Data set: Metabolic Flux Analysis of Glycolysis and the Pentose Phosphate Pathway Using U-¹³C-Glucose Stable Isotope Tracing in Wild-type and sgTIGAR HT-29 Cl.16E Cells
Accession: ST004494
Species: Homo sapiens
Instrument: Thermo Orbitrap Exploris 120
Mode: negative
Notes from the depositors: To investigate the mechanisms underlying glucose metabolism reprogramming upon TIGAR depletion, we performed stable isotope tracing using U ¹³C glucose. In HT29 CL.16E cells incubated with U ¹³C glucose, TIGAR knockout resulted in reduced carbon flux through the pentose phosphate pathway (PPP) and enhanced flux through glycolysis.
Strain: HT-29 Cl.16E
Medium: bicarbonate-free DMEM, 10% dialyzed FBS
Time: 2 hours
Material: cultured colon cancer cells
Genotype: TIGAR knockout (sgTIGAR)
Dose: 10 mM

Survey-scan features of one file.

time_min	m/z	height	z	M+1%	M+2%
1.62	688.7792	2.1e5	-	-	-
1.62	773.7566	2.1e5	-	-	-
1.62	332.8951	2.0e5	-	-	-
1.63	486.8762	1.1e6	-	-	-
1.63	334.9780	6.6e5	1	11	39
1.64	641.0906	2.0e5	-	-	-
1.64	168.9894	6.1e5	-	-	-
1.64	171.8853	3.4e5	-	-	-
1.64	153.0670	2.3e5	-	-	-
1.65	85.0295	1.9e5	-	-	-
1.67	158.0822	2.2e5	-	-	-
1.67	153.0670	5.3e5	1	9	20
1.67	168.9894	5.1e5	-	-	-
1.67	235.0700	4.7e5	-	-	-
1.68	119.9470	2.9e5	-	-	-
1.68	238.0446	5.5e5	1	9	18
1.70	119.9470	3.2e5	-	-	-
1.70	116.9286	4.6e5	-	-	-
1.72	85.0043	5.3e5	-	-	-
1.72	143.9915	4.0e5	-	-	-
1.72	119.9470	3.1e5	-	-	-
1.72	73.0295	2.0e5	-	-	-
1.75	112.0517	4.0e5	-	-	-
1.76	119.9470	3.4e5	-	-	-
1.78	168.9894	4.9e5	-	-	-
1.78	143.9915	4.6e5	-	-	-
1.78	112.0517	4.0e5	-	-	-
1.78	178.0510	1.8e5	-	-	-
1.80	143.9915	4.5e5	-	-	-
1.81	85.0043	2.9e5	-	-	-
1.81	116.9725	2.0e5	-	-	-
1.85	201.0255	6.8e5	-	-	-
1.85	163.0183	5.4e5	-	-	-
1.85	236.0038	2.1e5	1	12	-
1.86	119.9470	2.9e5	-	-	-
1.86	176.0387	2.0e5	1	16	-
1.87	163.0183	6.1e5	-	-	-
1.87	143.9915	4.7e5	-	-	-
1.87	112.0517	3.8e5	-	-	-
1.87	247.9959	2.1e5	-	-	-
1.87	136.0074	5.1e5	1	4	-
1.87	73.0295	1.8e5	-	-	-
1.89	119.9470	2.5e5	-	-	-
1.90	168.9894	4.3e5	-	-	-
1.93	85.0043	2.5e5	-	-	-
1.93	112.0517	3.7e5	-	-	-
1.95	201.0255	1.0e6	-	-	-
1.95	112.0517	3.7e5	-	-	-
1.96	117.0558	2.4e5	1	6	-
1.96	87.0451	2.0e5	-	-	-
1.99	168.9894	3.9e5	-	-	-
1.99	112.0517	3.9e5	-	-	-
2.00	90.0188	2.3e5	-	-	-
2.00	201.0255	1.2e6	-	-	-
2.01	143.9915	5.2e5	-	-	-
2.02	267.0735	2.4e5	1	12	-
2.03	168.9894	3.6e5	-	-	-
2.03	203.0231	2.1e5	-	-	-
2.05	143.9915	5.6e5	-	-	-
2.06	201.0255	1.3e6	-	-	-
2.06	217.0030	1.0e6	-	-	-
2.07	112.0517	3.7e5	-	-	-
2.07	119.9470	2.6e5	-	-	-
2.07	116.9725	1.8e5	-	-	-
2.08	223.0201	3.2e5	-	-	-
2.10	201.0255	1.4e6	-	-	-
2.10	305.0231	5.0e5	-	-	-
2.11	143.9915	6.1e5	-	-	-
2.11	387.0262	3.3e5	1	13	-
2.11	469.0293	1.9e5	-	-	-
2.12	283.0286	1.9e5	-	-	-
2.12	201.0255	1.4e6	-	-	-
2.13	217.0030	1.1e6	-	-	-
2.14	116.9725	1.9e5	-	-	-
2.15	164.0717	1.9e6	-	-	-
2.18	130.0510	4.6e5	-	-	-
2.18	410.0809	3.8e5	1	18	-
2.18	112.0517	4.2e5	-	-	-
2.18	157.0619	1.9e5	-	-	-
2.18	144.0666	1.9e5	-	-	-
2.20	306.0834	3.6e5	1	17	17
2.20	224.0276	3.1e5	1	13	-
2.20	221.1135	3.0e5	-	-	-
2.20	516.1423	2.0e5	-	-	-
2.20	434.1390	2.6e5	-	-	-
2.21	143.0462	1.7e6	-	-	-
2.21	280.0125	2.3e5	-	-	-
2.21	398.1568	2.1e5	1	17	-
2.21	636.1706	2.0e5	1	32	-
2.21	493.1442	2.0e5	-	-	-
2.21	72.0091	1.1e6	-	-	-
2.21	222.0303	7.8e5	1	9	-
2.21	620.1965	6.7e5	1	30	-
2.21	702.1996	4.1e5	1	43	12
2.21	367.1065	3.9e5	1	19	-
2.21	322.0609	3.2e5	-	-	-
2.21	411.1411	2.4e5	-	-	-
2.21	128.0354	2.4e5	-	-	-
2.21	518.1133	2.2e5	-	-	-
2.21	445.0915	2.0e5	-	-	-
2.21	165.0690	2.0e5	-	-	-
2.21	725.2545	2.0e5	1	33	-
2.21	446.0887	1.7e5	-	-	-
2.22	143.0463	1.7e6	1	6	-
2.22	538.1936	8.5e5	1	27	-
2.22	160.9355	3.7e5	-	-	-
2.22	115.0401	2.7e5	-	-	-
2.22	807.2576	2.5e5	1	47	-
2.22	433.1357	1.0e6	-	-	-
2.22	515.1387	7.0e5	-	-	-
2.22	103.0401	1.8e5	-	-	-
2.23	247.0781	5.2e5	1	7	-
2.23	597.1418	3.9e5	-	-	-
2.23	600.1163	1.9e5	-	-	-
2.23	340.0335	1.7e5	-	-	-
2.23	85.0043	4.0e5	-	-	-
2.23	120.0316	1.9e5	-	-	-
2.24	168.9894	3.7e5	-	-	-
2.24	158.9391	2.1e5	-	-	-
2.24	328.0779	2.8e5	-	-	-
2.25	492.0841	2.9e5	1	28	-
2.26	201.0255	1.3e6	-	-	-
2.27	217.0030	1.1e6	-	-	-
2.27	305.0231	3.0e5	-	-	-
2.27	387.0261	1.8e5	1	12	-
2.28	223.0201	2.3e5	-	-	-
2.28	212.0904	9.0e5	-	-	-
2.29	208.0649	9.9e5	-	-	-
2.29	203.0231	1.8e5	-	-	-
2.29	168.9893	3.2e5	-	-	-
2.30	147.0452	7.7e5	-	-	-
2.30	317.1483	7.1e5	1	18	-
2.30	131.0843	2.0e5	-	-	-
2.31	294.0935	3.1e5	-	-	-
2.31	243.0622	2.7e5	-	-	-
2.31	89.0244	2.5e5	-	-	-
2.32	253.1445	3.0e5	1	21	-
2.32	208.0649	1.6e6	1	9	5
2.32	293.1755	2.1e5	-	-	-
2.32	532.1476	2.0e5	-	-	-
2.33	202.0788	7.7e5	-	-	-
2.33	188.0459	5.0e5	1	15	8
2.33	288.0766	4.5e5	-	-	-
2.33	168.9893	3.4e5	-	-	-
2.33	197.1547	2.0e5	-	-	-
2.33	377.1226	2.0e5	-	-	-
2.33	365.1669	9.5e5	1	16	-
2.33	343.1724	4.3e5	1	18	15
2.33	682.2495	2.2e5	-	-	-
2.33	246.0281	2.0e5	-	-	-
2.34	447.1701	8.6e5	-	-	-
2.34	518.2435	6.6e5	1	23	-
2.34	600.2466	5.0e5	1	26	-
2.34	436.2405	4.8e5	1	26	-
2.34	299.1378	3.8e5	1	20	-
2.34	359.1499	2.9e5	1	21	-
2.34	120.0316	2.7e5	-	-	-
2.34	534.2175	2.0e5	1	21	-
2.34	272.0990	6.1e5	-	-	-
2.34	209.1547	6.0e5	-	-	-
2.34	116.9286	5.2e5	-	-	-
2.34	529.1731	4.9e5	1	26	-
2.34	378.1205	3.2e5	-	-	-
2.34	140.9863	2.3e5	-	-	-
2.34	463.1441	2.0e5	-	-	-
2.34	307.0472	1.9e5	-	-	-
2.34	441.1532	1.8e5	1	33	-
2.35	203.0866	4.4e5	-	-	-
2.35	114.0561	3.5e5	-	-	-
2.35	425.1756	2.5e5	1	24	-
2.35	201.0710	2.1e5	-	-	-
2.35	190.0430	1.8e5	-	-	-
2.35	265.1479	2.2e5	-	-	-
2.37	458.0997	3.4e5	-	-	-
2.37	611.1762	2.1e5	-	-	-
2.37	376.0965	4.4e5	-	-	-
2.39	217.0030	1.0e6	-	-	-
2.39	143.9915	4.5e5	-	-	-
2.39	112.0517	4.0e5	-	-	-
2.40	119.9470	2.8e5	-	-	-
2.40	201.0255	1.2e6	-	-	-
2.41	143.9915	4.8e5	-	-	-
2.41	305.0231	3.5e5	1	9	-
2.41	387.0262	2.3e5	1	12	-
2.41	223.0201	2.2e5	1	8	-
2.43	214.0156	1.1e6	-	-	-
2.43	131.0907	6.6e5	-	-	-
2.44	133.0158	1.8e5	-	-	-
2.44	181.0506	2.0e5	1	11	-
2.45	85.0043	3.5e5	-	-	-
2.45	117.9581	2.4e5	-	-	-
2.45	318.0006	2.0e5	1	9	-
2.46	235.9975	1.9e5	-	-	-
2.46	214.0156	1.4e6	-	-	-
2.46	390.9992	2.2e5	-	-	-
2.46	451.0204	2.2e5	1	15	11
2.47	274.0242	1.8e5	-	-	-
2.47	134.0083	2.8e5	-	-	-
2.47	134.8947	2.3e5	-	-	-
2.47	442.0159	2.0e5	-	-	-
2.48	524.0190	1.9e5	1	18	-
2.49	116.9286	3.8e5	-	-	-
2.49	166.0179	5.7e5	-	-	-
2.49	168.0246	3.5e5	-	-	-
2.50	189.9711	5.0e5	-	-	-
2.51	449.0952	2.2e5	-	-	-
2.51	367.0920	2.0e5	1	18	-
2.51	239.0699	3.1e5	-	-	-
2.52	293.1756	2.0e5	-	-	-
2.52	215.0649	7.6e5	1	7	-
2.52	365.1669	3.7e5	-	-	-
2.53	157.0367	6.1e5	-	-	-
2.53	202.0788	8.4e5	-	-	-
2.53	111.0200	4.6e5	1	14	16
2.53	288.0766	3.1e5	1	16	-
2.53	343.1724	2.3e5	-	-	-
2.53	201.0710	2.2e5	-	-	-
2.54	112.0517	5.0e5	-	-	-
2.54	272.0990	4.0e5	-	-	-
2.54	119.9470	3.0e5	-	-	-
2.54	520.1673	2.0e5	1	30	-
2.54	116.9286	5.7e5	-	-	-
2.54	358.0842	5.1e5	1	17	-
2.54	438.1625	2.8e5	1	29	-
2.54	447.1700	2.7e5	1	27	-
2.54	155.0099	1.7e5	-	-	-
2.54	164.0717	7.5e5	-	-	-
2.54	188.0460	2.9e5	-	-	-
2.55	356.1591	8.6e5	1	20	-
2.55	288.0602	7.7e5	1	14	-
2.56	225.0645	6.2e5	1	15	-
2.56	159.0928	5.0e5	1	14	-
2.56	429.1543	5.0e5	1	22	-
2.56	116.0506	4.6e5	-	-	-
2.56	261.0412	4.3e5	1	11	-
2.56	142.0663	1.8e5	-	-	-
2.57	285.0855	9.4e5	1	15	-
2.58	307.0676	4.4e5	-	-	-
2.58	85.0043	3.4e5	-	-	-
2.58	143.0462	8.5e5	-	-	-
2.58	143.9915	2.6e5	-	-	-
2.59	145.0529	5.6e5	-	-	-
2.59	119.9470	2.9e5	-	-	-
2.60	125.0356	2.8e5	-	-	-
2.61	132.0125	7.9e5	-	-	-
2.61	143.9914	3.2e5	-	-	-
2.62	85.0043	4.0e5	-	-	-
2.62	126.9050	1.9e5	-	-	-
2.62	201.0255	1.2e6	-	-	-
2.63	119.9470	2.3e5	-	-	-
2.63	127.0424	2.0e5	-	-	-
2.63	117.0580	3.6e5	-	-	-
2.63	315.0810	3.9e5	1	12	-
2.63	112.9856	2.0e5	-	-	-
2.64	125.0357	7.6e5	1	9	-
2.64	274.0714	1.7e6	1	17	34
2.64	115.0513	1.1e6	1	7	-
2.64	223.0200	3.2e5	-	-	-
2.64	127.0424	2.5e5	-	-	-
2.64	72.9931	2.3e5	-	-	-
2.64	299.0838	1.9e5	-	-	-
2.65	87.0564	4.8e5	-	-	-
2.65	371.1144	2.1e5	1	20	-
2.65	101.0356	3.6e5	1	9	-
2.65	84.0091	2.7e5	-	-	-
2.65	112.9856	2.6e5	-	-	-
2.66	115.0514	1.0e6	1	8	-
2.66	366.0976	5.7e5	1	16	-
2.66	305.0231	4.9e5	1	13	-
2.66	236.0880	2.6e5	-	-	-
2.66	116.9725	2.4e5	-	-	-
2.66	217.0030	1.3e6	-	-	-
2.66	132.0125	5.3e5	1	5	-
2.67	289.1307	1.9e5	-	-	-
2.67	222.0983	9.7e5	1	11	-
2.67	115.0514	8.3e5	-	-	-
2.67	131.0907	3.7e5	-	-	-
2.67	387.0261	3.5e5	-	-	-
2.67	120.0316	2.0e5	-	-	-
2.68	143.9914	3.4e5	-	-	-
2.68	285.0939	2.3e5	1	13	-
2.68	234.9758	4.0e5	1	9	-
2.69	128.0354	2.9e5	-	-	-
2.69	217.1095	8.1e5	1	12	-
2.69	258.0750	7.4e5	1	9	29
2.69	263.0972	4.0e5	1	18	-
2.70	201.0255	1.4e6	1	7	15
2.70	233.0864	3.3e5	-	-	-
2.70	116.9725	2.3e5	-	-	-
2.70	235.9737	3.5e5	-	-	-
2.70	134.0472	2.1e5	-	-	-
2.70	283.0286	1.8e5	-	-	-
2.72	128.0354	8.9e5	-	-	-
2.72	85.0043	3.9e5	-	-	-
2.73	112.0517	3.8e5	-	-	-
2.73	134.8947	2.5e5	-	-	-
2.74	119.9470	2.6e5	-	-	-
2.74	242.0646	2.4e5	-	-	-
2.74	149.0471	2.2e5	-	-	-
2.75	128.0354	1.4e6	1	5	3
2.75	476.0561	2.4e5	-	-	-
2.76	331.0946	2.8e5	1	11	-
2.76	319.0768	1.6e6	1	10	9
2.76	100.0404	2.8e5	-	-	-
2.76	483.0829	2.4e5	1	18	-
2.76	401.0798	2.1e5	1	14	10
2.76	565.0860	1.9e5	-	-	-
2.77	206.0024	6.0e5	1	6	31
2.77	394.0529	3.2e5	-	-	-
2.77	151.0612	2.4e5	-	-	-
2.77	290.0555	1.9e5	-	-	-
2.77	312.0500	2.1e5	1	15	-
2.78	149.0472	2.4e5	-	-	-
2.78	151.0612	2.6e5	-	-	-
2.79	92.0345	6.2e5	-	-	-
2.79	143.9915	3.3e5	-	-	-
2.81	128.0354	4.9e5	-	-	-
2.81	171.9469	5.7e5	-	-	-
2.81	174.0019	5.5e5	-	-	-
2.81	260.0574	3.6e5	-	-	-
2.81	174.9569	3.6e5	-	-	-
2.81	263.0675	2.2e5	-	-	-
2.82	78.9189	7.2e5	-	-	-
2.82	204.0481	1.7e6	-	-	-
2.82	201.0380	1.5e6	-	-	-
2.82	207.0581	6.3e5	-	-	-
2.83	80.9168	1.2e6	-	-	-
2.83	112.0517	4.3e5	-	-	-
2.83	165.8944	2.3e5	-	-	-
2.83	131.0907	2.2e5	-	-	-
2.83	176.9726	1.9e5	-	-	-
2.84	192.0657	1.1e6	-	-	-
2.84	163.8965	2.3e5	-	-	-
2.84	99.9258	2.2e5	-	-	-
2.84	120.0316	2.0e5	-	-	-
2.84	80.9168	1.8e6	-	-	-
2.84	78.9189	1.8e6	-	-	-
2.84	188.0453	1.1e6	-	-	-
2.84	246.9781	3.4e5	-	-	-
2.84	118.0308	3.0e5	-	-	-
2.84	318.1347	2.4e5	-	-	-
2.84	544.1737	2.0e5	-	-	-
2.84	352.0988	1.9e5	-	-	-
2.85	333.1271	1.3e6	1	10	-
2.85	459.1960	1.3e6	1	16	-
2.85	319.1310	1.0e6	1	13	-
2.85	207.0582	7.6e5	-	-	-
2.85	171.9469	6.0e5	-	-	-
2.85	300.0275	5.6e5	-	-	-
2.85	298.0295	5.4e5	-	-	-
2.85	281.0991	5.2e5	-	-	-
2.85	91.0505	4.5e5	-	-	-
2.85	201.0710	3.5e5	-	-	-
2.85	243.9681	3.3e5	-	-	-
2.85	240.0854	2.8e5	-	-	-
2.85	201.0380	1.8e6	1	10	6
2.85	202.0788	1.5e6	-	-	-
2.85	300.1065	9.5e5	1	16	-
2.85	203.0866	7.9e5	-	-	-
2.85	276.0620	6.6e5	1	12	32
2.85	226.0892	5.7e5	-	-	-
2.85	173.9626	3.7e5	-	-	-
2.85	130.0510	3.3e5	-	-	-
2.85	445.1998	2.7e5	-	-	-
2.85	219.1005	2.7e5	-	-	-
2.85	221.0123	2.5e5	-	-	-
2.85	412.1202	2.2e5	-	-	-
2.85	320.0115	2.1e5	-	-	-
2.85	442.1306	2.0e5	-	-	-
2.85	146.9830	1.8e5	-	-	-
2.85	188.0523	1.8e5	-	-	-
2.86	316.1209	1.6e6	1	14	-
2.86	318.0286	1.0e6	-	-	-
2.86	71.0139	6.2e5	-	-	-
2.86	174.0020	5.9e5	-	-	-
2.86	115.0207	5.0e5	-	-	-
2.86	315.1245	4.1e5	1	20	55
2.86	224.0223	2.8e5	-	-	-
2.86	244.0998	2.8e5	-	-	-
2.86	134.0472	2.5e5	-	-	-
2.86	322.0884	2.5e5	-	-	-
2.86	135.0678	2.4e5	-	-	-
2.86	147.0856	2.1e5	-	-	-
2.86	445.1406	1.9e5	-	-	-
2.86	171.0275	6.8e5	-	-	-
2.86	87.0088	4.4e5	-	-	-
2.86	90.0188	2.5e5	-	-	-
2.86	74.0239	2.4e5	-	-	-
2.87	277.0736	5.2e5	-	-	-
2.87	174.0375	4.8e5	-	-	-
2.87	177.0120	4.5e5	-	-	-
2.87	174.9570	3.7e5	-	-	-
2.87	280.0837	3.1e5	-	-	-
2.87	171.0149	2.3e5	-	-	-
2.89	177.0121	4.0e5	-	-	-
2.89	281.0755	1.8e5	-	-	-
2.90	254.0395	5.8e5	1	11	8
2.91	88.0404	6.1e5	-	-	-
2.91	169.0619	3.9e5	-	-	-
2.91	116.9725	2.2e5	-	-	-
